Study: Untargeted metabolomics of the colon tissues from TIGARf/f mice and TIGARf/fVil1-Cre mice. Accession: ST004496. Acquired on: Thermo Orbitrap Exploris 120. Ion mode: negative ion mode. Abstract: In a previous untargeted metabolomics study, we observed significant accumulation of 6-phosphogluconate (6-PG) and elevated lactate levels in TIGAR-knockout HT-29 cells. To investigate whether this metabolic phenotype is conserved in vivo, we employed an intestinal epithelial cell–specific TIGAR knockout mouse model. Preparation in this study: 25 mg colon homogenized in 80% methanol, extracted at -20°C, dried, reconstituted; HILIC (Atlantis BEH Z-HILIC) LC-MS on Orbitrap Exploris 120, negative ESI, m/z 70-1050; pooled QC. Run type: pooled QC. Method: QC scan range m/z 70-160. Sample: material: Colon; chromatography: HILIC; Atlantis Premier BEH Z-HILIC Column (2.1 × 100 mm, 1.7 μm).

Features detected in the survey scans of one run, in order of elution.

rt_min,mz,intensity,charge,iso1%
7.22,112.9224,2.6e4,-,-
7.22,80.9168,1.9e4,-,-
7.22,96.9601,1.5e4,-,-
7.22,141.0097,8.7e3,-,-
7.23,134.8946,1.2e5,-,-
7.23,84.9906,9.7e4,-,-
7.23,115.0036,3.9e4,-,-
7.23,108.0315,3.2e4,1,5
7.23,78.9590,2.2e4,-,-
7.23,103.0175,1.2e4,-,-
7.23,114.9204,7.1e3,-,-
7.24,116.0717,3.4e4,-,-
7.24,126.0309,7.2e4,-,-
7.24,112.0538,1.6e4,-,-
7.24,110.0248,1.2e4,-,-
7.25,80.0016,1.0e5,-,-
7.25,98.9490,8.5e4,-,-
7.25,118.0159,7.4e4,-,-
7.25,104.0128,5.6e4,-,-
7.26,109.0156,5.7e4,-,-
7.26,117.9287,5.4e4,-,-
7.26,92.0257,3.5e4,-,-
7.26,103.0175,1.3e4,-,-
7.27,119.0171,8.7e4,-,-
7.27,145.0268,7.1e4,-,-
7.27,75.0087,4.9e4,-,-
7.27,88.9880,4.2e4,-,-
7.27,71.0138,2.5e4,1,7
7.27,158.8930,1.1e4,-,-
7.28,133.0142,9.0e4,-,-
7.28,92.0128,3.4e4,-,-
7.28,78.9188,2.0e4,-,-
7.28,114.9205,9.0e3,-,-
7.29,88.9882,4.0e4,-,-
7.29,112.9992,3.0e4,-,-
7.29,156.8947,2.8e4,-,-
7.29,146.9758,1.2e4,-,-
7.29,112.0406,1.1e4,-,-
7.29,94.0298,9.2e3,-,-
7.29,141.0096,9.0e3,-,-
7.29,112.0465,6.5e3,-,-
7.29,146.9780,5.1e3,-,-
7.29,80.0016,9.7e4,-,-
7.29,75.0087,5.1e4,-,-
7.29,90.0097,2.7e4,-,-
7.29,112.9224,2.5e4,-,-
7.29,122.0345,1.9e4,-,-
7.29,131.0349,5.1e3,-,-
7.30,84.9906,9.6e4,-,-
7.30,92.0128,3.6e4,1,14
7.31,74.0247,6.7e4,-,-
7.31,116.0717,3.4e4,-,-
7.31,84.0284,1.9e4,-,-
7.32,126.0309,6.6e4,-,-
7.32,123.0311,6.5e3,-,-
7.33,73.0295,1.1e5,-,-
7.33,84.9907,9.9e4,-,-
7.33,98.9491,8.3e4,-,-
7.33,109.0156,5.8e4,-,-
7.33,116.0254,1.7e4,-,-
7.33,145.0268,7.2e4,-,-
7.33,146.9599,2.2e4,-,-
7.34,134.8946,1.1e5,-,-
7.34,113.0550,3.6e4,-,-
7.34,123.0311,6.9e3,-,-
7.35,117.9287,5.6e4,-,-
7.36,112.0537,1.4e4,-,-
7.36,85.0057,9.0e3,-,-
7.36,109.9996,7.8e3,-,-
7.37,111.0201,7.8e4,-,-
7.37,98.0248,5.9e4,-,-
7.37,112.9225,2.6e4,-,-
7.38,94.0299,8.5e3,-,-
7.38,94.9806,8.8e4,-,-
7.38,143.1077,5.6e4,-,-
7.38,104.0128,5.2e4,-,-
7.38,122.0346,1.6e4,-,-
7.39,80.0016,1.0e5,-,-
7.39,114.9206,9.6e3,-,-
7.39,116.9306,9.0e3,-,-
7.39,120.0381,7.0e3,-,-
7.40,117.9288,5.3e4,-,-
7.40,109.0157,4.9e4,-,-
7.40,109.9995,6.7e3,-,-
7.41,98.0247,6.3e4,-,-
7.41,76.9700,3.3e4,-,-
7.41,115.0037,3.1e4,-,-
7.41,90.0277,1.9e4,-,-
7.41,113.0356,1.8e4,-,-
7.42,126.0309,6.5e4,-,-
7.42,146.9687,4.9e4,-,-
7.42,85.0071,6.7e3,-,-
7.43,94.9805,8.1e4,-,-
7.43,74.0247,6.7e4,-,-
7.43,116.9725,2.2e4,-,-
7.43,145.0982,2.1e4,1,12
7.43,112.0536,1.4e4,-,-
7.43,130.0873,4.6e4,-,-
7.43,130.9922,1.7e4,-,-
7.43,112.0406,8.8e3,-,-
7.43,112.0464,5.4e3,-,-
7.44,108.0315,3.3e4,-,-
7.44,106.0285,2.0e4,-,-
7.45,118.0159,7.1e4,-,-
7.45,109.0156,5.5e4,1,6
7.45,79.0175,2.7e4,-,-
7.46,98.0247,6.0e4,-,-
7.46,100.9461,3.1e4,-,-
7.46,72.9931,2.8e4,-,-
7.46,71.0138,2.5e4,-,-
7.47,112.0153,4.2e4,-,-
7.47,119.9470,3.6e4,-,-
7.47,103.0176,1.4e4,-,-
7.47,129.0193,7.9e3,-,-
7.48,145.0268,7.3e4,-,-
7.48,146.9870,2.0e4,-,-
7.48,94.0298,9.1e3,-,-
7.48,106.0410,7.2e3,-,-
7.48,134.8946,9.8e4,-,-
7.48,98.0247,5.8e4,-,-
7.48,104.0128,5.4e4,-,-
7.48,140.0465,1.3e4,-,-
7.49,94.9806,8.7e4,-,-
7.49,79.0176,2.7e4,-,-
7.49,99.0200,1.3e4,-,-
7.50,93.0094,7.3e4,-,-
7.50,74.0247,6.3e4,-,-
7.50,80.9168,2.0e4,-,-
7.50,123.0311,6.2e3,-,-
7.51,119.9470,3.9e4,-,-
7.51,146.9589,2.2e4,-,-
7.52,80.0016,9.3e4,-,-
7.52,84.9908,8.9e4,-,-
7.52,111.0201,7.5e4,-,-
7.52,112.9858,4.7e4,-,-
7.52,90.0097,2.6e4,-,-
7.52,112.0474,5.7e3,-,-
7.53,113.0550,3.3e4,-,-
7.53,112.0465,5.5e3,-,-
7.53,98.9490,9.5e4,-,-
7.53,99.0063,2.3e4,-,-
7.53,119.0364,1.8e4,-,-
7.53,141.0110,6.5e3,-,-
7.53,120.0257,5.2e3,-,-
7.54,112.0153,4.0e4,-,-
7.54,112.0406,9.2e3,-,-
7.55,94.9806,8.8e4,-,-
7.55,79.0176,2.6e4,1,7
7.56,129.0557,2.0e4,-,-
7.56,94.0298,8.0e3,-,-
7.56,118.0299,5.4e3,-,-
7.57,146.9687,4.5e4,-,-
7.57,100.9461,3.3e4,-,-
7.57,95.0250,2.1e4,-,-
7.57,87.0451,2.0e4,-,-
7.57,112.0535,1.5e4,-,-
7.57,119.9470,4.0e4,-,-
7.57,116.9306,7.1e3,-,-
7.57,123.0310,6.7e3,-,-
7.58,116.0717,3.2e4,-,-
7.58,80.9168,1.9e4,-,-
7.59,134.8946,1.1e5,-,-
7.59,94.9806,8.3e4,-,-
7.59,126.0309,6.9e4,-,-
7.59,115.0037,2.7e4,-,-
7.59,117.0556,5.8e3,-,-
7.60,143.1077,5.8e4,-,-
7.60,109.0156,5.8e4,-,-
7.60,96.0091,5.6e4,-,-
7.60,92.0254,4.1e4,-,-
7.60,92.0128,3.3e4,-,-
7.60,79.0176,2.7e4,-,-
7.60,112.9224,2.4e4,-,-
7.60,103.0175,1.5e4,-,-
7.60,103.0400,1.2e4,-,-
7.61,84.9907,9.2e4,-,-
7.61,112.9992,3.0e4,-,-
7.61,110.0248,1.3e4,-,-
7.61,96.9601,1.3e4,-,-
7.62,96.0203,1.2e5,-,-
7.62,119.0170,9.1e4,1,2
7.62,146.9870,1.9e4,-,-
7.62,122.0345,1.8e4,-,-
7.62,123.0311,6.7e3,-,-
7.62,131.0349,4.8e3,-,-
7.63,98.0247,6.3e4,-,-
7.63,117.9287,5.3e4,-,-
7.63,146.9591,2.0e4,-,-
7.63,94.0298,8.6e3,-,-
7.64,112.9856,5.4e4,-,-
7.64,112.0152,4.2e4,-,-
7.64,112.9224,2.8e4,-,-
7.64,102.0560,1.8e4,-,-
7.65,96.0203,1.2e5,-,-
7.65,85.0294,2.6e4,1,8
7.66,130.0873,4.7e4,-,-
7.66,75.0087,4.5e4,1,4
7.66,119.0364,1.8e4,-,-
7.66,112.0464,5.3e3,-,-
7.67,113.0550,3.5e4,-,-
